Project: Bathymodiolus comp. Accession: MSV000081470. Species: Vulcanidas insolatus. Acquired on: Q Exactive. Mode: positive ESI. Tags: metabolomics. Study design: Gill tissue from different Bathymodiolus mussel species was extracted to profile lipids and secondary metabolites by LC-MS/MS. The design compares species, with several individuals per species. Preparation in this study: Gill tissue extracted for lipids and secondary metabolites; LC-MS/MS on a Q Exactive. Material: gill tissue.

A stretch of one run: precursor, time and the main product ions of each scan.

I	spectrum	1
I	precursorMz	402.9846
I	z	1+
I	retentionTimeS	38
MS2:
80.9484 : 12
82.9454 : 5
90.9771 : 3
96.9222 : 6
98.9193 : 4
112.8959 : 9
140.0681 : 100
141.0719 : 3
156.0421 : 8
169.9857 : 51
182.0577 : 4

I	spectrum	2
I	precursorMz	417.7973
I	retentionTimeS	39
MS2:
80.9484 : 14
96.9222 : 42
98.9193 : 9
112.8959 : 13
120.0034 : 7
140.0681 : 82
156.0421 : 42
166.0839 : 27
169.9858 : 60
185.9601 : 100
242.9383 : 10
275.0909 : 7
300.9874 : 10
303.1400 : 7

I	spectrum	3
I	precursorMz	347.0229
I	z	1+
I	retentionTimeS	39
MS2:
80.9484 : 8
82.9454 : 6
96.9222 : 15
112.8960 : 12
114.8933 : 5
140.0682 : 100
141.0717 : 10
156.0422 : 12
169.9858 : 46
170.9894 : 6
171.9808 : 5
184.9797 : 5
185.9603 : 5
200.9535 : 6

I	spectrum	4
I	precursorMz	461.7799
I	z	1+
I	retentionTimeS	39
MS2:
80.9484 : 9
96.9222 : 9
112.8960 : 10
114.8934 : 4
140.0681 : 100
141.0716 : 6
156.0421 : 19
166.0839 : 7
169.9857 : 60
182.0577 : 6
185.9599 : 5
227.9439 : 6
285.9041 : 5
287.9010 : 4

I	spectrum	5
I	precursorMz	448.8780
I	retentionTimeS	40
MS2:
59.0612 : 24
80.9484 : 21
96.9222 : 25
98.9194 : 12
112.8960 : 12
140.0682 : 100
156.0421 : 41
166.0839 : 14
169.9857 : 67
184.9798 : 9
185.9600 : 97
201.9342 : 9
331.9766 : 14
332.9554 : 12

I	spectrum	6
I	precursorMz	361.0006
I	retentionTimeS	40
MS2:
80.9484 : 27
82.9454 : 7
96.9222 : 21
98.9194 : 18
112.8960 : 7
120.0034 : 19
140.0681 : 95
156.0421 : 100
166.0839 : 21
169.9858 : 47
184.9797 : 14
185.9602 : 89
187.9571 : 11
242.9383 : 6

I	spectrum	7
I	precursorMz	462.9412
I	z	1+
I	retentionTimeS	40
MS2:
80.9484 : 6
96.9222 : 11
112.8960 : 12
114.8934 : 4
140.0682 : 100
141.0718 : 6
156.0422 : 19
166.0839 : 6
169.9858 : 47
182.0579 : 6
185.9602 : 7
257.1473 : 4
287.9007 : 3
316.9828 : 4

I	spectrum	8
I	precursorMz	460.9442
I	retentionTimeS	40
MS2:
80.9484 : 9
96.9222 : 8
98.9193 : 4
112.8960 : 9
120.0034 : 4
140.0682 : 100
141.0718 : 4
156.0421 : 15
166.0840 : 14
169.9858 : 48
182.0579 : 7
185.9601 : 5
227.9442 : 4
285.9036 : 4

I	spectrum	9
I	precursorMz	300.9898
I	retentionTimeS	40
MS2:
80.9484 : 32
96.9222 : 23
140.0683 : 24
153.9910 : 7
164.9207 : 8
166.0840 : 8
169.9859 : 100
184.9799 : 30
185.9606 : 88
218.9837 : 38
232.0153 : 11
240.2322 : 26
242.9384 : 11
260.0099 : 25

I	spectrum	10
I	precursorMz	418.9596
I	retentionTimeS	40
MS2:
80.9484 : 19
96.9222 : 27
98.9193 : 13
112.8960 : 11
120.0034 : 16
140.0681 : 100
156.0421 : 100
166.0838 : 22
169.9857 : 52
185.9600 : 80
187.9570 : 7
242.9383 : 10
300.9875 : 6
302.9626 : 8

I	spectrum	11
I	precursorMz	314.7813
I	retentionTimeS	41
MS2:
80.9484 : 44
82.9454 : 16
120.0034 : 7
140.0681 : 100
141.0717 : 4
166.0839 : 5
167.0875 : 4
185.9605 : 6
196.8676 : 4
232.9993 : 5
257.1470 : 9

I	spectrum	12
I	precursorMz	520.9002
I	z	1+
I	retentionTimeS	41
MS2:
80.9483 : 5
96.9222 : 9
112.8960 : 10
114.8933 : 5
140.0681 : 100
141.0718 : 4
156.0420 : 18
166.0839 : 8
169.9857 : 35
182.0578 : 6
185.9598 : 9
287.9001 : 3
316.9828 : 7

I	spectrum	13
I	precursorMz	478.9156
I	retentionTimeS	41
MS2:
80.9484 : 14
96.9222 : 16
98.9194 : 9
112.8960 : 14
120.0034 : 11
140.0682 : 100
141.0719 : 7
156.0421 : 84
166.0838 : 16
169.9858 : 52
185.9600 : 66
187.9569 : 9
302.9629 : 7
331.9763 : 9

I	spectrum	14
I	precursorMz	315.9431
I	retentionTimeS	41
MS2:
80.9484 : 21
82.9454 : 11
96.9222 : 6
120.0033 : 3
140.0681 : 88
141.0717 : 4
169.9857 : 100
184.9797 : 5
185.9604 : 8
232.9991 : 5
257.1471 : 7

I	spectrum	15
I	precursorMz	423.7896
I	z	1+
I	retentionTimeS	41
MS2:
80.9484 : 25
82.9454 : 12
96.9222 : 27
98.9195 : 13
112.8960 : 34
114.8934 : 17
120.0034 : 23
140.0682 : 100
156.0421 : 61
166.0839 : 28
169.9858 : 70
182.0578 : 16
185.9601 : 30
187.9572 : 14

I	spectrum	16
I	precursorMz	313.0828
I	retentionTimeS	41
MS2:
80.9484 : 88
82.9455 : 19
98.9194 : 5
112.8960 : 4
120.0034 : 14
138.9065 : 6
140.0682 : 100
141.0717 : 4
164.9207 : 6
166.0839 : 99
169.9859 : 6
185.9605 : 12
187.9570 : 5
196.8673 : 10

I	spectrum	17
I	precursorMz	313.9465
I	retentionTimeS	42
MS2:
80.9484 : 34
82.9454 : 15
120.0034 : 12
140.0681 : 100
141.0718 : 4
164.9205 : 4
166.0839 : 42
167.0875 : 4
169.9858 : 3
185.9605 : 11
187.9572 : 4
196.8673 : 3
232.9993 : 5
257.1468 : 5

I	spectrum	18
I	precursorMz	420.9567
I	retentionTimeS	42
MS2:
80.9484 : 27
82.9454 : 10
96.9222 : 16
98.9194 : 11
112.8960 : 19
120.0034 : 23
140.0681 : 100
141.0716 : 7
156.0421 : 69
166.0839 : 11
169.9858 : 72
185.9601 : 37
187.9570 : 8
302.9632 : 8

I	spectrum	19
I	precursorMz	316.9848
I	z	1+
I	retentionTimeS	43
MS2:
80.9484 : 13
82.9454 : 7
96.9222 : 7
112.8960 : 4
134.0189 : 4
140.0682 : 28
169.9858 : 100
185.9604 : 10
201.9347 : 4

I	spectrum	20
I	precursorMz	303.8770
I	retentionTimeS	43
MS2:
80.9484 : 51
82.9454 : 19
96.9221 : 9
98.9194 : 8
120.0034 : 56
140.0681 : 100
156.0420 : 44
166.0838 : 14
169.9857 : 13
184.9797 : 9
185.9603 : 78
187.9572 : 14
220.9812 : 26
262.0075 : 13

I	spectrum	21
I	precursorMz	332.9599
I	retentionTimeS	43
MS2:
80.9483 : 67
82.9454 : 20
90.9771 : 11
96.9221 : 21
98.9193 : 12
112.8959 : 8
120.0033 : 9
140.0681 : 78
156.0419 : 15
169.9857 : 75
184.9797 : 23
185.9600 : 100
215.9229 : 9
291.0163 : 20

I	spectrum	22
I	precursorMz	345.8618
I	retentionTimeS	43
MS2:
80.9484 : 12
82.9455 : 6
90.9771 : 3
96.9222 : 10
98.9195 : 3
112.8960 : 3
120.0034 : 4
140.0681 : 100
141.0717 : 7
156.0421 : 10
166.0839 : 4
169.9857 : 89
171.9806 : 4
182.0576 : 3

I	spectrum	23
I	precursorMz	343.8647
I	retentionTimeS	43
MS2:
80.9484 : 18
82.9454 : 6
90.9771 : 5
96.9222 : 8
98.9193 : 4
112.8960 : 5
120.0034 : 5
140.0682 : 62
156.0422 : 6
166.0840 : 9
169.9858 : 100
196.8683 : 5
227.9435 : 3

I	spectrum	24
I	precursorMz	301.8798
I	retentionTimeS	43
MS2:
80.9484 : 43
96.9222 : 20
120.0034 : 25
140.0682 : 73
156.0421 : 25
166.0839 : 22
169.9858 : 56
185.9604 : 100
218.9836 : 58
219.9846 : 22
232.0151 : 15
240.2321 : 29
260.0097 : 31
261.0100 : 14

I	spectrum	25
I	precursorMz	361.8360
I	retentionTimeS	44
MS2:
80.9484 : 23
82.9454 : 5
96.9222 : 18
98.9194 : 11
112.8960 : 9
120.0034 : 43
140.0681 : 100
156.0421 : 74
157.0457 : 5
166.0839 : 14
169.9857 : 42
185.9601 : 98
187.9570 : 11
302.9632 : 7

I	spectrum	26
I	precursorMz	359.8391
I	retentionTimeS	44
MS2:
80.9484 : 21
82.9454 : 6
96.9222 : 32
98.9194 : 6
112.8959 : 8
120.0034 : 17
140.0682 : 60
153.9909 : 6
156.0421 : 38
166.0839 : 34
169.9858 : 67
184.9798 : 5
185.9601 : 100
204.0717 : 6

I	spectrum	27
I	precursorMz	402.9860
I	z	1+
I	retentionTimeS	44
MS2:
80.9484 : 9
82.9454 : 4
96.9222 : 6
112.8960 : 7
120.0034 : 6
140.0682 : 100
141.0716 : 4
156.0421 : 12
166.0839 : 5
169.9858 : 30
182.0579 : 6
185.9599 : 3

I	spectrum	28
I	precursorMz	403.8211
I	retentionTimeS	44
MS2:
80.9484 : 9
82.9454 : 4
96.9222 : 9
112.8960 : 7
114.8933 : 3
120.0034 : 7
140.0682 : 100
141.0717 : 6
156.0421 : 15
166.0839 : 6
169.9858 : 49
182.0578 : 5
257.1472 : 4

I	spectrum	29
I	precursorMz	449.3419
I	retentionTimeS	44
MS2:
59.0612 : 29
80.9484 : 12
96.9222 : 11
112.8960 : 10
120.0034 : 15
140.0681 : 100
156.0421 : 46
166.0838 : 15
169.9857 : 38
182.0577 : 7
185.9600 : 64
201.9345 : 9
332.1659 : 6
332.9557 : 9

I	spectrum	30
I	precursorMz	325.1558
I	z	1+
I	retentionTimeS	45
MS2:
80.9484 : 8
82.9455 : 3
112.8960 : 3
120.0034 : 17
140.0682 : 22
169.9859 : 16
182.0579 : 100
183.0613 : 3
265.0706 : 3

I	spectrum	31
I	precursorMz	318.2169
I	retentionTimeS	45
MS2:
80.9485 : 4
96.9222 : 5
112.8960 : 4
120.0034 : 6
140.0682 : 15
144.1019 : 100
145.1054 : 3
156.0421 : 9
169.9858 : 8
175.1190 : 32
185.9603 : 3
201.9345 : 6

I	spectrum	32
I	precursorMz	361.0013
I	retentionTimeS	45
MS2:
80.9485 : 9
96.9222 : 8
98.9193 : 4
112.8961 : 5
120.0035 : 24
135.9773 : 4
140.0682 : 74
156.0422 : 100
166.0840 : 18
169.9858 : 37
185.9601 : 37
187.9573 : 4
302.9639 : 5
303.1396 : 4

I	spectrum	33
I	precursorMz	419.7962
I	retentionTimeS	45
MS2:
80.9484 : 4
96.9222 : 6
112.8960 : 6
120.0034 : 13
135.9772 : 5
140.0682 : 100
141.0717 : 5
156.0421 : 69
166.0839 : 17
169.9858 : 56
185.9600 : 28
257.1472 : 7
276.0926 : 6
294.9884 : 6

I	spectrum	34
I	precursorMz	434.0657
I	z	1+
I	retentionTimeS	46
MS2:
112.8960 : 3
120.0034 : 5
140.0682 : 100
141.0717 : 4
156.0421 : 27
166.0838 : 9
169.9858 : 22
182.0579 : 4
185.9600 : 10
201.9344 : 4
219.0828 : 5
316.9830 : 4

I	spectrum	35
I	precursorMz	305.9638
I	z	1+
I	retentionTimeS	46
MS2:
80.9484 : 17
82.9454 : 9
118.0865 : 20
120.0034 : 53
134.0189 : 10
140.0681 : 100
156.0421 : 12
158.0401 : 11
166.0839 : 27
169.9858 : 58
174.0386 : 32
185.9604 : 24
189.1346 : 15
246.0757 : 7

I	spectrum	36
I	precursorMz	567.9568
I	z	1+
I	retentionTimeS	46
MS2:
112.8961 : 4
120.0034 : 7
140.0682 : 100
141.0720 : 5
156.0421 : 63
158.0398 : 4
166.0839 : 17
169.9857 : 20
182.0579 : 9
185.9601 : 18
201.9342 : 5
219.0831 : 7
257.1473 : 8
316.9831 : 6

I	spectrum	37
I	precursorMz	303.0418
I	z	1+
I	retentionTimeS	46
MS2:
80.9485 : 12
96.9222 : 4
120.0034 : 22
140.0682 : 71
156.0422 : 100
160.0370 : 9
160.1333 : 100
166.0839 : 90
169.9858 : 14
171.9808 : 6
185.9602 : 10
241.2355 : 10
245.0062 : 8
263.0166 : 4

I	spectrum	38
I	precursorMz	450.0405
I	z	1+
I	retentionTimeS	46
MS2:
59.0612 : 20
120.0034 : 9
140.0682 : 100
141.0718 : 5
156.0421 : 88
166.0840 : 13
169.9858 : 37
182.0575 : 4
185.9600 : 29
187.9571 : 5
201.9348 : 5
219.0829 : 6
257.1471 : 4
392.0023 : 3

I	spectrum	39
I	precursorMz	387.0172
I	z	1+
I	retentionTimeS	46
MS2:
59.0612 : 17
120.0034 : 19
135.9773 : 6
140.0682 : 100
144.1021 : 7
156.0421 : 32
164.9203 : 7
166.0839 : 32
169.9857 : 11
182.0579 : 31
185.9602 : 7
197.1010 : 6
219.0828 : 19
235.0569 : 6

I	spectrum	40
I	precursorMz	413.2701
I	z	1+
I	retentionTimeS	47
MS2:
118.0865 : 5
120.0034 : 9
140.0683 : 100
141.0718 : 13
148.0040 : 11
156.0422 : 19
166.0840 : 20
169.9858 : 33
182.0579 : 6
185.9601 : 14
219.0830 : 9
301.1410 : 14
372.0226 : 12
413.2663 : 18

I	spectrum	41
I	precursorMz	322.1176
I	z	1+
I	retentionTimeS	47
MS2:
60.0564 : 4
118.0866 : 6
140.0682 : 17
166.0839 : 11
169.9859 : 4
175.1190 : 100
176.0658 : 5
176.1230 : 3
180.0995 : 5
191.0767 : 8
197.1010 : 5
262.0713 : 8
263.0893 : 7
304.0933 : 4

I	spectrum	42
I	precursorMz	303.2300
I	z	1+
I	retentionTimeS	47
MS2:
80.9484 : 5
120.0035 : 9
140.0682 : 58
156.0422 : 87
160.0369 : 5
160.1333 : 100
166.0839 : 48
169.9858 : 13
171.9808 : 8
178.0588 : 7
184.9798 : 14
241.2356 : 17
244.1143 : 5
245.0062 : 7

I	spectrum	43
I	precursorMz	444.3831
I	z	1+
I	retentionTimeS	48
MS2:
120.0034 : 4
140.0683 : 35
144.1020 : 100
150.0140 : 5
156.0423 : 22
166.0840 : 24
169.9859 : 28
171.9810 : 5
182.0579 : 5
185.9607 : 8
219.0830 : 5
240.2324 : 55
246.0286 : 7
301.2851 : 25

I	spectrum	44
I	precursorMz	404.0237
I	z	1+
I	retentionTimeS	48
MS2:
127.0326 : 14
129.0284 : 11
140.0682 : 35
156.0421 : 9
168.0769 : 25
169.9859 : 100
202.0642 : 6
204.0595 : 6
236.0321 : 6
257.1473 : 6
278.9933 : 24
279.0486 : 9
294.9935 : 13
295.0446 : 7

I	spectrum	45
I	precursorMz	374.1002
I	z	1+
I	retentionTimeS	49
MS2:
70.0658 : 4
86.0970 : 4
118.0866 : 6
140.0683 : 6
169.9858 : 100
227.1007 : 14
245.0982 : 8
249.0827 : 7
259.0229 : 4
265.0562 : 5
267.0803 : 7
285.0386 : 13
285.0905 : 5
303.0487 : 5

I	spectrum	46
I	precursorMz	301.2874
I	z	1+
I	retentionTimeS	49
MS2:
141.9653 : 3
153.9909 : 7
169.9655 : 3
169.9858 : 68
192.0243 : 21
240.2321 : 100
241.2354 : 8
241.9812 : 8
261.0759 : 4
283.0210 : 7
301.2846 : 4

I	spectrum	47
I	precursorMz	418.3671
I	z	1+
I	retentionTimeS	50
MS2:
118.0865 : 45
140.0682 : 17
169.9859 : 16
192.0244 : 5
214.0063 : 7
240.2322 : 73
241.2360 : 7
271.0641 : 100
272.0671 : 7
287.0380 : 5
293.0100 : 5
301.2850 : 28
303.0416 : 5
329.0571 : 9

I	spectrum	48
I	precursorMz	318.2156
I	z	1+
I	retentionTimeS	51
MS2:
144.1020 : 100
145.1055 : 3
169.9861 : 4
175.1191 : 31
200.0400 : 4
218.0519 : 20
227.0007 : 3
227.9281 : 6
227.9845 : 3
236.0614 : 5
259.0307 : 9
277.0424 : 5
300.0745 : 4
300.9836 : 4

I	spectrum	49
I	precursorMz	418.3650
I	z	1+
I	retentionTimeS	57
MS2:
70.0657 : 3
84.0814 : 4
86.0971 : 4
118.0866 : 64
127.0328 : 4
129.1026 : 4
148.0606 : 5
240.2323 : 100
241.2355 : 7
271.0277 : 17
271.9584 : 3
301.2849 : 42
302.2886 : 4

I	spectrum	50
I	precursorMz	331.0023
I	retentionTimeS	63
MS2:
70.0659 : 3
84.0813 : 4
98.9846 : 100
118.0865 : 6
174.9922 : 5
176.9891 : 8
229.9815 : 3
268.2635 : 3
269.2668 : 23
271.0273 : 6

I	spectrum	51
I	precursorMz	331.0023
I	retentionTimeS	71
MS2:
98.9846 : 100
174.9922 : 6
176.9890 : 9
258.8771 : 3
268.2633 : 4
269.2668 : 25
270.2696 : 3
302.8665 : 4

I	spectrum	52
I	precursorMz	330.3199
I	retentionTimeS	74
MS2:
70.0658 : 4
98.9846 : 100
174.9921 : 6
176.9891 : 8
258.8767 : 4
268.2634 : 46
269.2666 : 30
271.0273 : 4
302.8668 : 5

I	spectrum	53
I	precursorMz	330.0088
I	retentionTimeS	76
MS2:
98.9846 : 100
174.9923 : 7
176.9892 : 5
268.2635 : 93
269.2667 : 18

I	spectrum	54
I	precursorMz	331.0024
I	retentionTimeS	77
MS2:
98.9846 : 100
174.9922 : 5
176.9891 : 7
258.8772 : 5
268.2632 : 4
269.2668 : 26
302.8670 : 5

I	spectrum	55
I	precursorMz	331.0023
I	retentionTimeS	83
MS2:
98.9846 : 100
174.9920 : 5
176.9890 : 8
258.8770 : 5
268.2632 : 5
269.2668 : 31
270.2697 : 3
302.8670 : 6

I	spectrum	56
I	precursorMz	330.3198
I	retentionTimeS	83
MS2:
98.9846 : 100
174.9922 : 5
176.9891 : 7
258.8768 : 4
268.2634 : 49
269.2667 : 35
302.8669 : 6

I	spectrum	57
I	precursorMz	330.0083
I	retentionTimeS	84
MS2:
98.9846 : 100
174.9921 : 8
176.9891 : 5
268.2633 : 78
269.2666 : 16

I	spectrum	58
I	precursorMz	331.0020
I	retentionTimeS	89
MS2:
98.9846 : 100
174.9922 : 5
176.9892 : 8
258.8773 : 5
268.2633 : 4
269.2668 : 28
302.8667 : 6

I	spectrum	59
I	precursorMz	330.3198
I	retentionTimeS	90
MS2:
98.9846 : 100
174.9923 : 5
176.9892 : 7
258.8773 : 4
268.2635 : 59
269.2668 : 32
302.8670 : 5

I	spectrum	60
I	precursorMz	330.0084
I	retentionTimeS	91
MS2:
98.9846 : 100
174.9921 : 7
176.9890 : 5
268.2633 : 93
269.2666 : 20

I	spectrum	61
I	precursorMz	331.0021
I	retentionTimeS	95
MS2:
98.9846 : 100
174.9921 : 5
176.9891 : 9
258.8769 : 5
268.2633 : 4
269.2667 : 29
302.8668 : 5

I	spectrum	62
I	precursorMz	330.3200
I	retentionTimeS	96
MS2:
98.9846 : 100
174.9921 : 5
176.9891 : 8
258.8773 : 5
268.2634 : 62
269.2668 : 37
302.8669 : 7

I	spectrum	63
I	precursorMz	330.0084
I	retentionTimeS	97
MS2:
98.9846 : 100
174.9922 : 8
176.9892 : 5
268.2635 : 89
269.2667 : 19

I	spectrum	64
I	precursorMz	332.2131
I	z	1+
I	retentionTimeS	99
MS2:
84.0811 : 4
98.9846 : 97
100.9886 : 4
101.0170 : 4
129.1027 : 3
176.9895 : 9
260.8753 : 11
261.8547 : 8
264.8796 : 6
270.2701 : 14
304.8644 : 14
332.2124 : 100

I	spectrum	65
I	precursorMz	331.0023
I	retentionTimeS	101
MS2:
98.9846 : 100
174.9922 : 5
176.9892 : 8
258.8768 : 5
268.2633 : 5
269.2667 : 33
302.8668 : 7

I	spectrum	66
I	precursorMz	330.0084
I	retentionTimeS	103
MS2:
98.9846 : 99
174.9921 : 7
176.9892 : 6
268.2633 : 100
269.2667 : 21

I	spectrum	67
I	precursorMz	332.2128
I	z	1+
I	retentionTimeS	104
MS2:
84.0812 : 4
98.9846 : 84
100.9888 : 6
176.9890 : 8
246.8703 : 3
259.8777 : 4
260.8755 : 11
261.8561 : 11
264.8798 : 6
270.2699 : 14
286.8544 : 4
303.8670 : 6
304.8646 : 14
332.2123 : 100

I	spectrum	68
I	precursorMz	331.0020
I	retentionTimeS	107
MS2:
98.9846 : 100
174.9921 : 5
176.9890 : 7
258.8771 : 5
268.2635 : 4
269.2667 : 29
270.2706 : 3
302.8669 : 7

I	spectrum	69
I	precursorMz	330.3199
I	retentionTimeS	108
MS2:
98.9846 : 100
174.9923 : 5
176.9892 : 8
258.8771 : 6
259.8594 : 4
268.2635 : 67
269.2668 : 40
302.8669 : 7

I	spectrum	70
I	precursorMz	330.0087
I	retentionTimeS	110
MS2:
98.9846 : 100
174.9923 : 7
176.9893 : 5
268.2635 : 95
269.2669 : 18

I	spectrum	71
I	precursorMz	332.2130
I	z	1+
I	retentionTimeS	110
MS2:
98.9846 : 100
100.9889 : 5
176.9886 : 8
210.0561 : 4
259.8780 : 4
260.8746 : 12
261.8563 : 10
264.8805 : 7
270.2701 : 12
286.8537 : 4
303.8674 : 5
304.8645 : 14
332.2125 : 98

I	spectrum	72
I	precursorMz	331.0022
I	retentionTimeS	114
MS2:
98.9846 : 100
174.9921 : 5
176.9891 : 8
258.8775 : 5
268.2638 : 5
269.2667 : 30
270.2695 : 4
302.8667 : 6

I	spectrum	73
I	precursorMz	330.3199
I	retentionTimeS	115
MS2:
98.9846 : 100
174.9921 : 6
176.9892 : 8
258.8773 : 6
259.8595 : 3
268.2635 : 62
269.2668 : 37
302.8669 : 6

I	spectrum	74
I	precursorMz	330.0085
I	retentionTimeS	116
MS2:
98.9846 : 100
174.9921 : 6
176.9891 : 6
268.2634 : 91
269.2666 : 20

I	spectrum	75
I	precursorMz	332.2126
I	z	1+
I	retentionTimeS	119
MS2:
98.9846 : 98
100.9889 : 5
174.9926 : 4
176.9890 : 8
210.1852 : 4
259.8786 : 4
260.8752 : 13
261.8564 : 8
264.8795 : 7
270.2699 : 15
286.8553 : 4
303.8684 : 5
304.8640 : 14
332.2125 : 100

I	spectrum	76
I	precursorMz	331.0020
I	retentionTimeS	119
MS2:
98.9846 : 100
174.9922 : 5
176.9893 : 9
258.8773 : 4
268.2637 : 4
269.2669 : 29
302.8669 : 6

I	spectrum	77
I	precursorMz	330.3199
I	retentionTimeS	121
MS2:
98.9846 : 100
174.9921 : 6
176.9891 : 8
258.8775 : 5
268.2635 : 67
269.2668 : 36
302.8668 : 6

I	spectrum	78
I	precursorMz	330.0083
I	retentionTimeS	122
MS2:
98.9846 : 100
174.9922 : 7
176.9891 : 5
268.2635 : 97
269.2668 : 19

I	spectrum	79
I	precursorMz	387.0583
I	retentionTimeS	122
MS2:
59.0612 : 100
60.0815 : 4
97.0290 : 6
136.0620 : 3
149.0238 : 9
212.9532 : 7
247.0938 : 3
256.9419 : 6
274.9527 : 35
278.8695 : 7
287.1469 : 38
290.9369 : 3

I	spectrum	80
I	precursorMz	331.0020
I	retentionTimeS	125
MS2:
98.9846 : 100
174.9921 : 6
176.9891 : 8
258.8772 : 6
268.2635 : 5
269.2667 : 33
270.2697 : 3
302.8672 : 8

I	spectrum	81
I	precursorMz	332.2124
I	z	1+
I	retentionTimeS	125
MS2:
98.9846 : 78
176.9888 : 8
210.0565 : 4
251.9641 : 4
259.8789 : 4
260.8753 : 13
261.8560 : 9
264.8795 : 4
269.2669 : 5
270.2698 : 17
286.8548 : 3
303.8680 : 6
304.8650 : 13
332.2125 : 100

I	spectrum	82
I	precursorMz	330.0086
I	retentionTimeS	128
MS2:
98.9846 : 100
174.9922 : 7
176.9893 : 5
268.2635 : 97
269.2668 : 21

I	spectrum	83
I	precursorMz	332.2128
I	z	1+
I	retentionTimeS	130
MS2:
98.9847 : 96
100.9888 : 4
176.9891 : 9
210.0561 : 4
235.8773 : 4
259.8778 : 4
260.8752 : 14
261.8575 : 9
264.8801 : 5
270.2701 : 12
286.8551 : 5
303.8664 : 7
304.8649 : 17
332.2129 : 100

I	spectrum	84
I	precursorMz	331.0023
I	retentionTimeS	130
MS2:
98.9846 : 100
174.9923 : 5
176.9892 : 8
258.8774 : 6
268.2636 : 5
269.2670 : 34
270.2701 : 3
302.8674 : 8

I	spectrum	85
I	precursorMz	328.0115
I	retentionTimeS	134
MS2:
98.9846 : 100
174.9923 : 11
268.2635 : 11

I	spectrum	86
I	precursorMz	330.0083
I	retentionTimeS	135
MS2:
98.9846 : 100
174.9922 : 7
176.9891 : 5
268.2634 : 100
269.2667 : 21

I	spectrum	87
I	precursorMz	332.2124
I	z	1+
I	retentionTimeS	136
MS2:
98.9846 : 100
100.9888 : 5
176.9891 : 10
259.8770 : 4
260.8753 : 12
261.8568 : 10
264.8799 : 6
269.2668 : 5
270.2697 : 18
286.8531 : 4
303.8683 : 5
304.8652 : 17
322.8396 : 3
332.2126 : 97

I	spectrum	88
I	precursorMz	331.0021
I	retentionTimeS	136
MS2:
98.9847 : 100
174.9923 : 4
176.9892 : 8
258.8770 : 7
268.2634 : 5
269.2669 : 36
270.2697 : 4
302.8670 : 9

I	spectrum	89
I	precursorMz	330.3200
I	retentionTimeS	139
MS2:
98.9847 : 100
174.9924 : 5
176.9894 : 9
258.8777 : 5
268.2636 : 61
269.2670 : 37
302.8669 : 6

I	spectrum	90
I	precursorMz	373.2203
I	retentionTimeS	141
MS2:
73.0474 : 7
91.0579 : 27
93.0548 : 5
264.8795 : 2
270.9763 : 3
272.8743 : 2
276.8711 : 1
285.0109 : 4
286.0103 : 3
287.0072 : 16
301.0590 : 1
305.0191 : 3
357.0689 : 5
373.2200 : 100

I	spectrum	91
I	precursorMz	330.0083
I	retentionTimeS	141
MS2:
98.9846 : 100
174.9922 : 7
176.9893 : 5
268.2635 : 94
269.2668 : 20
